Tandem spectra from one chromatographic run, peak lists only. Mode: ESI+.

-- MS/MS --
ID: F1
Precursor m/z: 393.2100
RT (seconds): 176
Ion m/z | relative abundance
136.076 | 7
147.042 | 12
161.057 | 5
162.060 | 7
181.106 | 7
207.093 | 6
319.129 | 6
333.153 | 6
393.209 | 100

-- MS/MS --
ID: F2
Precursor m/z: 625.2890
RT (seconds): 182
Ion m/z | relative abundance
477.988 | 5
540.006 | 12
558.014 | 5
622.029 | 100
623.034 | 24

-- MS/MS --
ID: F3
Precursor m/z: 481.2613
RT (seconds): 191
Ion m/z | relative abundance
110.071 | 10
146.060 | 4
156.077 | 11
157.083 | 4
164.070 | 5
203.066 | 4
204.065 | 4
211.076 | 4
250.117 | 4
263.068 | 5
265.086 | 4
282.143 | 4
464.278 | 8
481.262 | 100

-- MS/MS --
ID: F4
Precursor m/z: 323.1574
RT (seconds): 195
Ion m/z | relative abundance
96.084 | 3
106.066 | 3
124.077 | 22
136.076 | 40
138.090 | 4
147.041 | 3
164.071 | 100
165.073 | 12
182.081 | 19
204.140 | 5
222.151 | 4
305.140 | 3

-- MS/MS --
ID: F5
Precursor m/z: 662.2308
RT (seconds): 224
Ion m/z | relative abundance
249.091 | 3
267.102 | 23
268.105 | 3
295.097 | 100
296.100 | 21
313.107 | 11

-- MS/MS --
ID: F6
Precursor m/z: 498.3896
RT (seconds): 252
Ion m/z | relative abundance
95.084 | 5
114.090 | 10
126.090 | 5
137.058 | 5
165.090 | 6
175.075 | 5
199.183 | 9
216.207 | 5
367.298 | 10
439.355 | 13
482.393 | 7
495.251 | 9
495.334 | 6
498.391 | 100

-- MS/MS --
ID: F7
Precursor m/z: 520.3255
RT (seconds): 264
Ion m/z | relative abundance
110.069 | 6
111.080 | 4
159.119 | 5
179.070 | 4
201.163 | 5
273.105 | 4
277.124 | 6
329.098 | 5
349.201 | 5
402.270 | 5
445.098 | 5
502.303 | 8
518.316 | 5
520.329 | 100

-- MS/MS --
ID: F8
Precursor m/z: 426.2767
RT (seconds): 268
Ion m/z | relative abundance
95.085 | 4
101.060 | 5
118.085 | 21
122.096 | 10
126.091 | 8
133.102 | 5
144.103 | 7
159.119 | 4
213.138 | 7
242.174 | 6
300.178 | 9
301.192 | 100
302.195 | 17
426.277 | 55

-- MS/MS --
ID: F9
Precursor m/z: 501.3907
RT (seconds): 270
Ion m/z | relative abundance
84.081 | 8
129.139 | 7
154.088 | 8
170.117 | 9
223.095 | 7
293.207 | 6
368.280 | 7
394.294 | 7
412.308 | 9
430.320 | 11
465.369 | 13
483.391 | 8
498.268 | 8
501.390 | 100

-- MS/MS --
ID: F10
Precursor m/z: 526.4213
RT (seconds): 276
Ion m/z | relative abundance
86.098 | 4
114.091 | 9
140.143 | 2
199.178 | 6
216.205 | 4
267.119 | 3
315.051 | 3
316.060 | 3
331.082 | 30
467.387 | 6
468.386 | 4
508.419 | 3
524.408 | 11
526.421 | 100

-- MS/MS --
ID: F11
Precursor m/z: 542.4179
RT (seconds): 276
Ion m/z | relative abundance
114.091 | 7
167.040 | 6
199.181 | 7
216.208 | 37
242.185 | 9
286.212 | 22
287.224 | 6
291.201 | 9
305.078 | 6
465.374 | 15
506.390 | 7
524.406 | 77
525.407 | 19
542.417 | 100

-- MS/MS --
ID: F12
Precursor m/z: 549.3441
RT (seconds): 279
Ion m/z | relative abundance
125.101 | 3
137.058 | 5
167.066 | 9
299.176 | 43
300.184 | 100
301.188 | 22
311.094 | 5
424.260 | 17
425.267 | 16
426.277 | 14
547.251 | 5
547.297 | 5
547.369 | 9
549.342 | 28

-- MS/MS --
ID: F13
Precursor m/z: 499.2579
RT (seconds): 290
Ion m/z | relative abundance
135.118 | 6
197.077 | 6
231.094 | 6
235.125 | 6
251.095 | 10
267.118 | 6
269.107 | 26
270.113 | 6
287.115 | 59
305.127 | 100
323.139 | 16
386.268 | 15
404.284 | 10
497.392 | 10

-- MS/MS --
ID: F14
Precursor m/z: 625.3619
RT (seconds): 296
Ion m/z | relative abundance
475.992 | 3
477.991 | 5
540.007 | 11
558.018 | 3
622.029 | 100
623.032 | 23

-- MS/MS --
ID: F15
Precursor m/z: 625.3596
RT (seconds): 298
Ion m/z | relative abundance
477.987 | 6
540.006 | 13
558.016 | 4
622.029 | 100
623.031 | 22

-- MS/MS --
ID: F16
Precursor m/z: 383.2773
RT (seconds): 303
Ion m/z | relative abundance
161.095 | 3
209.081 | 5
255.134 | 4
263.130 | 4
307.188 | 4
349.198 | 7
365.259 | 5
381.232 | 10
381.259 | 15
383.276 | 100

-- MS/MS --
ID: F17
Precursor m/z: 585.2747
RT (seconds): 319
Ion m/z | relative abundance
123.042 | 8
123.086 | 8
147.115 | 9
205.121 | 6
253.139 | 11
299.129 | 7
525.244 | 6
527.276 | 7
536.236 | 6
555.266 | 15
583.263 | 9
583.321 | 6
583.363 | 6
585.269 | 100

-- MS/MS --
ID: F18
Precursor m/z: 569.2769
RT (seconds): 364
Ion m/z | relative abundance
123.041 | 6
158.080 | 7
179.105 | 4
237.107 | 6
267.122 | 9
299.259 | 9
311.128 | 4
323.156 | 5
509.254 | 8
510.258 | 6
511.262 | 5
542.277 | 5
567.271 | 10
569.278 | 100

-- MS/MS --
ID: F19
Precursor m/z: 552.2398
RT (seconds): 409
Ion m/z | relative abundance
123.042 | 30
193.084 | 12
307.143 | 10
367.173 | 9
492.213 | 10
493.271 | 16
507.242 | 12
517.322 | 18
521.257 | 25
523.237 | 15
524.242 | 13
535.274 | 12
550.372 | 15
552.233 | 100

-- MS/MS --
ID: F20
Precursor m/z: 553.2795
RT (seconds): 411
Ion m/z | relative abundance
237.112 | 2
453.267 | 2
493.256 | 2
495.281 | 3
521.251 | 6
522.258 | 4
523.268 | 22
524.277 | 7
525.290 | 5
526.292 | 3
535.274 | 3
551.267 | 31
551.370 | 2
553.281 | 100

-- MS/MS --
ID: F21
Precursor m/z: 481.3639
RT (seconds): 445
Ion m/z | relative abundance
139.073 | 5
155.013 | 6
239.088 | 5
251.089 | 8
307.155 | 5
311.125 | 5
359.241 | 5
478.335 | 5
481.365 | 100

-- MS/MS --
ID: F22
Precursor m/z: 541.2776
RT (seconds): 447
Ion m/z | relative abundance
102.092 | 4
123.043 | 5
123.119 | 4
181.083 | 5
209.075 | 5
237.104 | 5
283.261 | 8
295.142 | 4
340.326 | 31
341.324 | 5
353.194 | 4
497.293 | 3
539.318 | 3
541.280 | 100

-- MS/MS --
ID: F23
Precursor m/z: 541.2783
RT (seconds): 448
Ion m/z | relative abundance
123.044 | 4
137.060 | 4
237.107 | 6
283.268 | 10
295.155 | 5
340.322 | 27
341.327 | 6
465.233 | 4
497.293 | 7
512.239 | 4
538.242 | 4
539.271 | 7
539.310 | 4
541.280 | 100

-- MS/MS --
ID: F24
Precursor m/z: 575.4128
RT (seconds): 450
Ion m/z | relative abundance
123.043 | 5
124.052 | 4
147.118 | 3
181.082 | 3
195.105 | 3
237.107 | 3
281.140 | 4
535.278 | 29
536.277 | 8
575.416 | 100

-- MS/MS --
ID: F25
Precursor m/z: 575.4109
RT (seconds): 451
Ion m/z | relative abundance
109.064 | 4
123.039 | 5
123.084 | 3
137.061 | 4
181.082 | 3
189.134 | 3
297.132 | 3
323.146 | 3
535.273 | 15
536.268 | 5
572.407 | 3
575.414 | 100

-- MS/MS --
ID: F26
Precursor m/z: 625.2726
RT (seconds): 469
Ion m/z | relative abundance
477.991 | 5
540.006 | 12
558.020 | 4
622.030 | 100
623.033 | 27

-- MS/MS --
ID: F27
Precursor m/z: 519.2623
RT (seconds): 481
Ion m/z | relative abundance
123.039 | 3
181.085 | 2
195.104 | 3
305.170 | 2
307.112 | 5
363.166 | 10
449.270 | 4
462.243 | 5
493.261 | 3
506.214 | 2
516.263 | 3
517.384 | 2
519.264 | 100

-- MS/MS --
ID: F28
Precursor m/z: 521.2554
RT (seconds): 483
Ion m/z | relative abundance
305.252 | 1
433.201 | 1
433.239 | 1
434.249 | 1
448.223 | 1
449.271 | 2
462.240 | 4
463.243 | 3
478.232 | 1
492.222 | 2
493.259 | 3
506.232 | 1
519.262 | 21
521.255 | 100

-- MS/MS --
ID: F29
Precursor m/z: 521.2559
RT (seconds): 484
Ion m/z | relative abundance
137.056 | 1
251.126 | 1
447.219 | 1
448.226 | 1
449.272 | 3
450.277 | 1
462.247 | 4
463.248 | 2
478.240 | 1
493.262 | 4
506.236 | 2
519.260 | 14
519.382 | 1
521.255 | 100

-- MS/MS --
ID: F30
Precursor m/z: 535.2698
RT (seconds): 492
Ion m/z | relative abundance
123.041 | 3
124.085 | 2
181.086 | 2
221.113 | 1
295.155 | 2
463.284 | 3
476.254 | 2
506.234 | 2
507.228 | 2
507.276 | 2
508.294 | 2
520.247 | 3
533.372 | 1
535.270 | 100

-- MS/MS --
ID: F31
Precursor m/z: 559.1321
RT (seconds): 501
Ion m/z | relative abundance
123.042 | 4
169.088 | 3
181.080 | 3
193.084 | 4
209.081 | 4
223.092 | 4
237.111 | 5
239.133 | 3
251.131 | 4
255.117 | 4
301.212 | 4
357.062 | 4
427.225 | 4
559.132 | 100

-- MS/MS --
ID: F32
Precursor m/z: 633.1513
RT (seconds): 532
Ion m/z | relative abundance
123.042 | 5
137.056 | 7
179.105 | 6
197.076 | 6
223.092 | 6
237.109 | 7
243.058 | 4
255.122 | 5
283.122 | 5
295.148 | 5
309.135 | 5
357.064 | 7
631.328 | 5
633.152 | 100

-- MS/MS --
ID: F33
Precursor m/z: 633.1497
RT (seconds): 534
Ion m/z | relative abundance
197.077 | 3
209.077 | 3
223.065 | 3
237.112 | 4
295.145 | 3
301.067 | 3
329.155 | 3
329.244 | 3
357.064 | 5
361.019 | 3
369.192 | 3
373.101 | 3
631.440 | 3
633.151 | 100

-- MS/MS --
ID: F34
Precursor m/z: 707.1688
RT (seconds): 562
Ion m/z | relative abundance
123.044 | 3
137.056 | 3
179.068 | 4
191.029 | 4
193.087 | 4
197.077 | 3
237.107 | 5
285.014 | 4
357.070 | 8
359.028 | 4
367.211 | 4
381.185 | 5
705.390 | 4
707.169 | 100

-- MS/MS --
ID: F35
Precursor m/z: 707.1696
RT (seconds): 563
Ion m/z | relative abundance
123.046 | 2
137.056 | 2
211.093 | 2
223.064 | 4
285.011 | 3
301.062 | 2
311.145 | 3
329.153 | 2
355.069 | 2
357.066 | 3
359.026 | 3
385.184 | 2
705.568 | 2
707.167 | 100

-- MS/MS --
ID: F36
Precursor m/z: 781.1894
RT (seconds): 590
Ion m/z | relative abundance
123.042 | 5
197.077 | 3
223.066 | 4
223.092 | 3
237.112 | 4
283.114 | 3
286.009 | 3
295.155 | 3
299.064 | 3
355.071 | 6
356.072 | 5
357.066 | 5
359.033 | 2
781.189 | 100

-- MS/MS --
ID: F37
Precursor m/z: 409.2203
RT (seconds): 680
Ion m/z | relative abundance
123.042 | 37
177.088 | 29
179.068 | 73
179.105 | 30
181.082 | 28
193.085 | 34
195.099 | 48
223.095 | 40
237.110 | 100
295.151 | 24
349.161 | 32
351.177 | 39
407.206 | 42
409.218 | 63

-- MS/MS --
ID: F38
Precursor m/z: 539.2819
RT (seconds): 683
Ion m/z | relative abundance
123.041 | 12
181.084 | 13
193.084 | 9
195.101 | 8
221.116 | 9
237.110 | 25
251.128 | 11
281.297 | 18
282.279 | 100
283.283 | 20
295.151 | 12
299.306 | 17
537.263 | 9
537.298 | 8

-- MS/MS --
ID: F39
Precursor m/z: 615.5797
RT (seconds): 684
Ion m/z | relative abundance
123.041 | 19
181.082 | 9
193.085 | 9
195.101 | 11
197.078 | 10
209.080 | 7
223.095 | 7
237.109 | 17
251.123 | 7
255.120 | 7
279.120 | 6
295.151 | 14
311.145 | 8
615.581 | 100

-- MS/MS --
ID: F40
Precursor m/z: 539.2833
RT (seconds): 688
Ion m/z | relative abundance
123.042 | 28
181.082 | 19
193.083 | 18
195.098 | 21
197.080 | 16
209.079 | 21
237.112 | 34
282.281 | 100
293.135 | 15
295.152 | 22
299.306 | 19
351.180 | 18
353.195 | 17
537.264 | 21

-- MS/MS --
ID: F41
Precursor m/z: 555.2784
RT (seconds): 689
Ion m/z | relative abundance
123.042 | 90
181.083 | 80
193.083 | 51
195.098 | 55
197.079 | 43
226.951 | 46
235.128 | 37
237.109 | 100
251.126 | 52
295.153 | 77
311.148 | 61
552.635 | 43
553.262 | 39
553.299 | 44

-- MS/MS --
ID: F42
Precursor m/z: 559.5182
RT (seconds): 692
Ion m/z | relative abundance
123.041 | 9
137.057 | 5
158.964 | 5
181.083 | 11
195.099 | 8
197.078 | 5
209.079 | 5
211.092 | 4
223.090 | 4
226.951 | 5
237.111 | 6
295.151 | 6
311.147 | 5
559.519 | 100

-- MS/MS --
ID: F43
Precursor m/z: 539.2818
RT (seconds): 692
Ion m/z | relative abundance
123.041 | 55
179.069 | 31
181.083 | 36
193.081 | 26
195.099 | 33
209.077 | 37
223.095 | 22
235.132 | 26
237.108 | 64
251.123 | 28
282.280 | 100
295.153 | 26
537.258 | 31
539.278 | 30

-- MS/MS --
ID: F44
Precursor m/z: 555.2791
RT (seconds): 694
Ion m/z | relative abundance
90.976 | 29
123.041 | 95
137.056 | 43
158.965 | 47
181.084 | 72
193.083 | 31
195.098 | 31
197.077 | 36
223.094 | 25
235.135 | 27
237.109 | 100
251.126 | 34
351.179 | 27
553.292 | 43

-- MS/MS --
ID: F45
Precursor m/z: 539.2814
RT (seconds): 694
Ion m/z | relative abundance
123.042 | 53
179.070 | 21
181.085 | 34
193.085 | 22
195.097 | 26
235.130 | 28
237.111 | 60
251.124 | 21
282.279 | 100
283.282 | 26
295.151 | 37
299.308 | 27
537.248 | 24
539.280 | 33

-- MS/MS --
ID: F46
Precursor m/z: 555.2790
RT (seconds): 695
Ion m/z | relative abundance
123.042 | 81
137.058 | 70
181.083 | 85
193.084 | 46
195.098 | 87
197.076 | 62
221.114 | 41
223.094 | 57
235.132 | 42
237.109 | 100
253.105 | 44
255.122 | 43
295.153 | 79
553.279 | 41

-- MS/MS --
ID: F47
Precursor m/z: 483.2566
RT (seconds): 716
Ion m/z | relative abundance
123.042 | 64
177.088 | 22
181.083 | 42
195.100 | 38
209.078 | 22
235.131 | 31
237.110 | 100
251.125 | 34
255.118 | 26
295.153 | 62
311.151 | 26
481.246 | 32
481.272 | 29
483.260 | 34

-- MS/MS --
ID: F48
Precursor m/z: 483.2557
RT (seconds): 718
Ion m/z | relative abundance
123.041 | 67
137.056 | 19
179.069 | 27
181.083 | 41
193.082 | 36
195.099 | 37
221.115 | 23
223.097 | 27
235.131 | 36
237.111 | 100
251.125 | 25
295.150 | 46
309.170 | 23
483.259 | 26

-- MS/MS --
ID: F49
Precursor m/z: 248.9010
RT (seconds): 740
Ion m/z | relative abundance
83.060 | 8
84.961 | 11
107.061 | 12
124.086 | 100
125.088 | 12
127.886 | 6
133.970 | 9
148.082 | 6
174.899 | 6
180.888 | 8
189.115 | 9
206.917 | 8
208.879 | 5
226.893 | 8

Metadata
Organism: Ceratotherium simum simum
Acquired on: maXis
Preparation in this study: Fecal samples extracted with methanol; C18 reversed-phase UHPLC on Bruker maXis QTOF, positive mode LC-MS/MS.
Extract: methanol
Method: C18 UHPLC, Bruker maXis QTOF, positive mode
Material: feces
Project: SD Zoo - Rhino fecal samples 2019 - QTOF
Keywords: rhino, transition, fecal metabolome
Repository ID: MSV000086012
